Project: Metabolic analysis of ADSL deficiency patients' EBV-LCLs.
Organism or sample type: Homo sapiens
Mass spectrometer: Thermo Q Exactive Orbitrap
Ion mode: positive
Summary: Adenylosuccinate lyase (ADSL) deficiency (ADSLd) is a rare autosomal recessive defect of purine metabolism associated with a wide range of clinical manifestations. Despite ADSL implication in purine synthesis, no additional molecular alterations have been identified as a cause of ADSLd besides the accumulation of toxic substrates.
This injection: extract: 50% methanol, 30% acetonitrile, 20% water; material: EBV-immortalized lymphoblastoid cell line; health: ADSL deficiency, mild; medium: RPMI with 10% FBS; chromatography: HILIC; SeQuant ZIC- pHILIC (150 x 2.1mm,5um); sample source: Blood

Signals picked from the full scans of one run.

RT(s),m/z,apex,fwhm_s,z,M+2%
409,198.011,2.5e5,28,-,-
409,338.050,2.4e5,16,-,-
409,721.054,1.8e5,10,-,-
409,336.053,1.6e5,10,-,-
409,95.024,1.4e5,36,-,-
409,605.062,9.8e4,10,-,-
409,343.005,9.1e4,13,-,-
410,719.058,4.9e5,13,-,-
410,499.057,3.9e5,15,-,-
410,446.053,3.2e5,13,-,-
410,199.108,3.0e5,21,-,-
410,501.054,2.4e5,14,-,-
410,273.167,2.2e5,28,-,-
410,444.056,2.1e5,13,-,-
410,177.044,1.6e5,6,-,-
410,285.047,1.4e5,5,-,-
410,393.050,1.1e5,11,-,-
410,179.041,8.6e4,8,-,-
410,365.207,8.1e4,19,-,-
410,554.055,7.9e4,7,-,-
410,395.047,7.4e4,6,-,-
411,720.019,1.9e5,15,-,-
411,391.053,1.2e5,8,-,-
411,714.028,1.2e5,16,-,-
411,512.415,1.1e5,44,-,-
411,495.062,1.1e5,5,-,-
411,212.109,1.1e5,16,-,-
411,174.076,1.0e5,11,-,-
411,200.008,9.4e4,10,-,-
411,156.984,9.3e4,26,-,-
411,442.059,9.2e4,6,-,-
411,152.057,8.4e4,10,-,-
411,226.107,7.9e4,20,-,-
412,86.096,2.8e5,7,-,-
412,101.107,1.4e5,42,-,-
412,212.127,1.1e5,28,-,-
412,342.044,1.0e5,15,-,-
412,212.078,8.0e4,9,-,-
414,240.142,4.3e5,30,-,-
414,212.087,2.5e5,16,-,-
414,383.217,1.7e5,40,-,-
414,284.099,1.2e5,13,-,-
414,164.930,7.6e4,16,-,-
414,314.161,7.3e4,23,-,-
415,191.128,1.2e5,28,-,-
415,337.177,9.2e4,43,-,-
415,166.094,8.8e4,13,-,-
416,193.134,2.0e5,39,-,-
416,198.862,1.4e5,13,-,-
416,170.081,1.2e5,52,-,-
416,115.050,9.3e4,28,-,-
417,139.050,1.6e5,10,-,-
417,280.165,1.4e5,28,-,-
417,133.061,1.2e5,18,-,-
417,181.097,8.1e4,25,-,-
419,400.244,3.5e5,179,-,-
419,282.120,3.1e5,20,-,-
419,256.165,2.7e5,38,-,-
419,292.035,2.2e5,34,-,-
419,144.066,1.1e5,24,-,-
419,149.117,1.0e5,30,-,-
419,199.071,9.8e4,10,-,-
419,288.253,7.8e4,14,-,-
419,130.050,7.8e4,21,-,-
420,241.155,6.8e5,205,-,-
420,111.117,5.3e5,54,-,-
420,123.055,4.9e5,14,-,-
420,98.984,3.2e5,25,-,-
420,146.081,3.1e5,20,-,-
420,257.149,2.4e5,167,-,-
420,250.988,1.4e5,33,-,-
420,298.097,1.3e5,20,-,-
420,442.071,1.2e5,6,-,-
420,444.069,9.8e4,9,-,-
420,163.054,9.7e4,15,-,-
420,174.033,8.5e4,15,-,-
420,333.189,8.0e4,28,-,-
420,206.102,7.6e4,19,-,-
420,247.129,7.5e4,8,-,-
421,313.176,3.0e5,162,1,-
421,270.181,2.3e5,18,-,-
421,159.096,1.8e5,18,-,-
421,342.202,1.6e5,9,-,-
421,167.082,1.3e5,39,-,-
421,196.865,1.0e5,14,-,-
421,232.118,1.0e5,19,-,-
421,160.108,8.8e4,16,-,-
421,174.992,8.6e4,20,-,-
422,780.633,8.5e4,30,-,-
422,370.233,8.1e4,26,-,-
422,215.023,7.9e4,26,-,-
422,294.032,7.5e4,19,-,-
424,136.076,6.9e5,341,-,-
424,261.121,5.8e5,16,1,-
424,249.134,3.0e5,178,-,-
424,188.092,1.6e5,47,-,-
424,290.161,1.3e5,36,-,-
424,138.055,1.3e5,45,-,-
424,302.147,1.1e5,11,-,-
424,239.089,1.0e5,25,-,-
424,262.144,9.7e4,28,-,-
424,101.074,8.8e4,26,-,-
424,199.180,7.3e4,31,-,-
424,84.057,7.3e4,28,-,-
425,250.119,8.7e4,16,-,-
425,211.144,7.7e4,36,-,-
425,309.227,7.1e4,9,-,-
426,203.053,1.1e5,19,-,-
426,168.102,8.9e4,14,-,-
426,225.123,8.8e4,31,-,-
426,149.071,8.4e4,24,-,-
426,210.113,7.9e4,10,-,-
426,166.111,7.5e4,10,-,-
426,453.398,7.3e4,16,-,-
427,123.055,4.4e5,96,-,-
427,198.185,1.3e5,23,-,-
427,144.079,9.6e4,14,-,-
427,140.071,9.0e4,24,-,-
427,159.076,8.3e4,20,-,-
429,139.050,1.4e5,8,-,-
429,248.150,8.8e4,20,-,-
429,147.055,7.2e4,13,-,-
429,97.076,7.2e4,14,-,-
429,197.129,7.1e4,11,-,-
430,239.149,2.2e5,41,-,-
431,122.076,1.2e5,14,-,-
431,231.143,1.1e5,38,-,-
431,242.158,1.1e5,31,-,-
431,546.488,7.6e4,16,-,-
431,154.044,7.5e4,33,-,-
431,131.118,7.2e4,9,-,-
432,228.123,1.5e5,34,-,-
432,152.071,1.2e5,54,-,-
432,118.065,1.0e5,13,-,-
432,144.065,1.0e5,10,-,-
432,240.171,9.8e4,25,-,-
432,214.117,9.2e4,42,-,-
432,183.078,8.1e4,39,-,-
432,229.118,8.1e4,31,-,-
432,100.039,7.7e4,13,-,-
434,122.096,2.6e5,11,-,-
434,235.154,1.2e5,9,-,-
434,140.071,9.6e4,21,-,-
434,124.076,7.9e4,33,-,-
434,237.196,7.6e4,18,-,-
435,232.127,1.4e5,6,-,-
435,537.165,1.0e5,41,-,-
435,228.269,8.8e4,31,-,-
435,173.081,7.9e4,9,-,-
435,195.113,7.5e4,23,-,-
436,147.044,1.6e5,16,-,-
436,268.154,8.7e4,24,-,-
436,194.129,8.2e4,25,-,-
436,179.107,7.8e4,38,-,-
436,133.076,7.8e4,44,-,-
436,348.028,7.6e4,8,-,-
436,208.119,7.6e4,8,-,-
436,273.134,7.1e4,10,-,-
438,128.071,6.4e5,30,-,-
438,226.045,2.3e5,18,-,-
438,139.050,1.4e5,11,-,-
438,190.127,1.3e5,45,-,-
438,150.055,1.2e5,10,-,-
438,169.133,1.0e5,15,-,-
438,200.059,9.4e4,21,-,-
439,123.044,2.6e5,21,-,-
439,162.133,2.2e5,10,-,-
439,212.087,1.4e5,16,-,-
439,184.097,1.4e5,26,-,-
439,118.123,1.2e5,21,-,-
439,102.068,1.1e5,20,-,-
439,264.159,9.6e4,8,-,-
439,336.311,8.4e4,30,-,-
439,225.148,8.0e4,41,-,-
440,223.108,1.7e5,11,-,-
440,191.093,1.6e5,135,-,-
440,128.107,1.0e5,34,-,-
441,229.155,9.8e4,33,-,-
441,167.094,9.1e4,11,-,-
443,98.984,2.7e5,6,-,-
443,248.027,1.9e5,18,-,-
443,119.049,1.3e5,16,-,-
443,90.055,9.1e4,9,-,-
443,125.060,7.9e4,15,-,-
444,452.394,2.0e5,158,-,-
444,252.144,2.0e5,40,-,-
444,439.382,1.2e5,26,-,-
444,163.123,9.2e4,8,-,-
444,220.182,7.8e4,15,-,-
445,252.997,2.9e5,177,-,-
445,122.068,1.6e5,8,-,-
445,483.408,9.3e4,28,-,-
445,122.088,9.0e4,14,-,-
445,338.161,8.1e4,38,-,-
445,101.068,8.0e4,9,-,-
446,215.125,2.9e5,15,-,-
446,122.077,2.4e5,21,-,-
446,132.066,2.1e5,23,-,-
446,229.141,1.8e5,11,-,-
446,334.172,1.5e5,23,-,-
